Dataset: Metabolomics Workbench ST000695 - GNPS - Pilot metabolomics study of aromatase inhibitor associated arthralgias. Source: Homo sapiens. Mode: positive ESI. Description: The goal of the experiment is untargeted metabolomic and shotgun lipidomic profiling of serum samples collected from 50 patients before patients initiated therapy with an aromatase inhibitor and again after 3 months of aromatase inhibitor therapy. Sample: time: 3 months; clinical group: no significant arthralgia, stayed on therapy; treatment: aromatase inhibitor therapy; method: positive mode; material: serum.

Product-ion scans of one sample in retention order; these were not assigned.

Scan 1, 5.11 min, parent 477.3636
59.0629: 999
195.0336: 172
279.1155: 75
363.3027: 150
417.1569: 515
460.2968: 216

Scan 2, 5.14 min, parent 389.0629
116.9683: 281
134.9789: 44
195.0359: 999
371.0511: 193
389.0641: 94

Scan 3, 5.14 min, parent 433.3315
57.0700: 48
71.0844: 282
85.1055: 530
119.0848: 163
127.1503: 96
135.0805: 74
141.1646: 253
149.0228: 862
195.0358: 297
197.0405: 60
238.0921: 197
239.0905: 66
319.2850: 380
416.1950: 87
416.2308: 999

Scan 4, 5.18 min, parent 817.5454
163.1102: 57
179.1043: 57
219.1734: 246
364.1854: 53
470.2262: 65
503.2783: 26
526.2922: 95
576.2708: 62
582.3448: 33
632.3335: 187
688.3959: 570
697.5262: 95
713.4800: 54
744.4557: 218
757.5345: 33
800.5156: 193
817.5454: 999

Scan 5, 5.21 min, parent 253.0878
59.0628: 353
116.9681: 595
134.9778: 45
195.0362: 999
253.0896: 113

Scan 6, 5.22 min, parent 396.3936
59.0626: 999
71.0877: 58
101.0598: 182
113.1366: 66
149.0225: 789
249.0743: 100
261.1522: 178
379.2155: 396
379.2558: 59
396.3961: 417

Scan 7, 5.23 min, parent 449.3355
59.0636: 999
116.9679: 368
152.9864: 136
195.0291: 154
196.0388: 116
254.0962: 176
255.0098: 176
346.9270: 51
372.9774: 213
391.2394: 109
431.0221: 229
449.3420: 877

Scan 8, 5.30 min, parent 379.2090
55.0559: 44
149.0238: 175
159.1186: 56
195.0345: 86
214.9504: 90
214.9600: 204
233.1882: 67
250.0799: 70
251.1969: 260
256.9695: 42
258.9784: 52
280.2284: 74
299.0106: 46
308.2001: 46
308.2185: 108
326.2330: 999
335.2620: 64
344.2448: 169
361.2005: 50
362.2551: 860

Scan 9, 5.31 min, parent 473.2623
59.0630: 103
116.9652: 58
195.0351: 394
237.0785: 72
272.8975: 66
279.0952: 483
417.1590: 102
473.2636: 999

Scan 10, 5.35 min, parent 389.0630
116.9680: 265
195.0358: 999
371.0530: 181
389.0637: 80

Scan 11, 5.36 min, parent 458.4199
59.0652: 10
98.1004: 18
156.1402: 28
174.1511: 116
177.1089: 13
325.3111: 98
346.9465: 12
397.9901: 13
400.3601: 6
423.3733: 13
441.3246: 7
441.3939: 60
458.4181: 999

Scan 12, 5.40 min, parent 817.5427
217.1580: 153
219.1731: 999
260.1649: 67
346.1750: 204
564.3414: 715
632.3328: 193
688.3929: 265
744.4603: 168
757.4781: 50
782.5078: 274
817.5421: 965

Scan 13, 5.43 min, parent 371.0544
59.0635: 186
116.9680: 232
118.9843: 36
162.9450: 127
195.0368: 762
262.2517: 123
263.2653: 53
268.2626: 69
268.9485: 100
293.0049: 64
310.9954: 196
329.0059: 286
353.0373: 31
361.7555: 133
371.0544: 999

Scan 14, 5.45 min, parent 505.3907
59.0622: 999
59.0764: 155
164.9223: 41
195.0373: 316
311.1537: 228
311.2832: 228
408.3199: 718
444.9893: 749
445.1734: 136

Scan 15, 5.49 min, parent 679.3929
59.0627: 58
184.0732: 94
185.0759: 15
186.0728: 10
537.1392: 17
621.3455: 53
677.2221: 8
679.3913: 999

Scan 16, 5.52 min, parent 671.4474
119.0856: 163
120.0883: 56
534.3842: 55
654.4435: 999

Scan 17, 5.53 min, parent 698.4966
119.0859: 113
129.0553: 12
133.0629: 12
385.2967: 38
413.3241: 25
515.3740: 32
519.3666: 37
533.3759: 23
639.4645: 44
653.4389: 260
696.2850: 13
698.5004: 999

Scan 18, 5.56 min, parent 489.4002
59.0636: 163
85.1023: 21
116.9741: 12
127.1035: 38
195.0354: 276
196.0437: 23
237.0811: 236
295.1389: 48
327.2540: 91
328.2624: 192
383.2703: 22
392.3501: 22
429.3580: 46
431.1148: 139
431.3606: 23
489.4050: 999

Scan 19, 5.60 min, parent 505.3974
59.0624: 580
195.0335: 80
392.2304: 27
505.3982: 999

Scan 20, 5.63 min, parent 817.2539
59.0636: 102
163.1147: 26
179.1071: 134
184.0694: 60
195.0341: 9
203.1419: 23
219.1709: 170
220.1692: 18
233.1951: 22
318.1785: 29
346.1711: 15
470.2166: 75
470.2269: 52
623.0526: 20
712.5446: 32
759.5698: 55
800.4633: 23
800.5037: 83
800.5351: 57
817.2570: 999

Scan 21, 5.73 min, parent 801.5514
203.1429: 56
219.1738: 999
728.4612: 61
784.5238: 324
801.5477: 507

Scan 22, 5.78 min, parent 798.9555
124.9952: 143
184.0738: 999
217.0113: 236
217.0232: 47
411.0542: 714
605.0802: 157

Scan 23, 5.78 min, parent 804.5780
184.0730: 622
219.1745: 991
220.1771: 999
221.1807: 423
222.1844: 63
787.5329: 341

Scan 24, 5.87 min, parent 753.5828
184.0731: 384
570.4596: 107
666.4955: 16
694.4412: 151
703.5956: 18
725.5542: 47
726.5467: 23
753.5839: 999

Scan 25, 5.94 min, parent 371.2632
116.9669: 112
116.9751: 62
118.9158: 114
121.1144: 66
136.9321: 53
162.9464: 329
195.0269: 63
195.0378: 427
264.2655: 182
268.9496: 110
310.9995: 53
329.0109: 163
354.3774: 155
362.2620: 423
371.2673: 999

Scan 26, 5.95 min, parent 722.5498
184.0740: 19
346.0236: 11
462.7955: 33
502.5013: 95
502.5216: 14
520.5041: 125
528.4910: 14
638.4224: 5
682.4106: 16
682.4657: 58
693.0036: 49
693.0148: 32
693.5177: 27
703.5768: 30
720.2330: 11
722.5475: 999

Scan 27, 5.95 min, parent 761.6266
184.0732: 265
703.5726: 999

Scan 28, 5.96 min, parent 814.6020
184.0731: 123
756.5505: 999
814.6047: 165

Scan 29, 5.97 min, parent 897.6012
184.0734: 178
703.5727: 999
897.5993: 183

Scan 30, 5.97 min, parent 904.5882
341.3044: 46
627.5322: 999
887.5617: 125

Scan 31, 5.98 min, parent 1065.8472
184.0731: 180
542.4841: 52
666.4809: 126
703.5688: 999
704.5712: 124
725.5540: 718
1065.8459: 399

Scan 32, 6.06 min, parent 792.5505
184.0719: 184
369.3511: 43
370.3548: 52
371.3596: 23
404.3864: 10
405.3913: 27
406.3879: 15
603.5320: 191
609.4695: 18
645.4916: 11
719.4597: 14
733.4754: 18
743.4509: 11
745.4692: 12
756.5533: 43
775.5610: 17
778.5394: 65
779.5400: 18
780.5544: 56
781.5576: 15
782.5645: 77
783.5718: 68
784.5745: 44
785.5532: 14
785.5958: 9
790.0406: 9
792.5496: 999

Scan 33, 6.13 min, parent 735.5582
86.0989: 11
125.0004: 26
184.0736: 145
185.0767: 35
186.0768: 31
346.0064: 18
356.9842: 9
357.9608: 9
357.9805: 35
528.5000: 82
528.5373: 16
552.5454: 48
628.2672: 42
670.3542: 6
676.5164: 12
676.5458: 12
706.0106: 32
735.5592: 999

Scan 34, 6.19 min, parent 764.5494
184.0730: 168
623.5002: 384
706.5369: 175
706.5914: 37
764.5429: 999

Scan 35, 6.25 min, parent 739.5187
59.0636: 76
184.0757: 43
556.5062: 773
598.5005: 60
680.4955: 999
737.1973: 58

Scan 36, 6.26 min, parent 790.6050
184.0736: 166
732.5504: 999

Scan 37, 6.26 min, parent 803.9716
184.0735: 567
185.0758: 46
621.4872: 54
782.5656: 960
783.5641: 999
784.5759: 172

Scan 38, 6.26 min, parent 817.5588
184.0730: 379
645.4832: 80
646.4887: 41
758.5528: 100
758.5769: 55
759.5675: 999
769.4758: 154
782.5707: 135
784.5734: 51
806.5590: 757
807.5631: 185
808.5653: 82
809.5828: 236
810.5920: 129
817.5565: 329

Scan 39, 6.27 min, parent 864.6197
184.0741: 103
806.5672: 999
864.6191: 133

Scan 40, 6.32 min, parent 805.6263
146.9817: 46
184.0732: 154
600.5047: 80
621.4837: 154
622.4868: 934
745.4750: 97
746.4766: 999
782.5675: 151
783.5682: 64
784.5702: 44
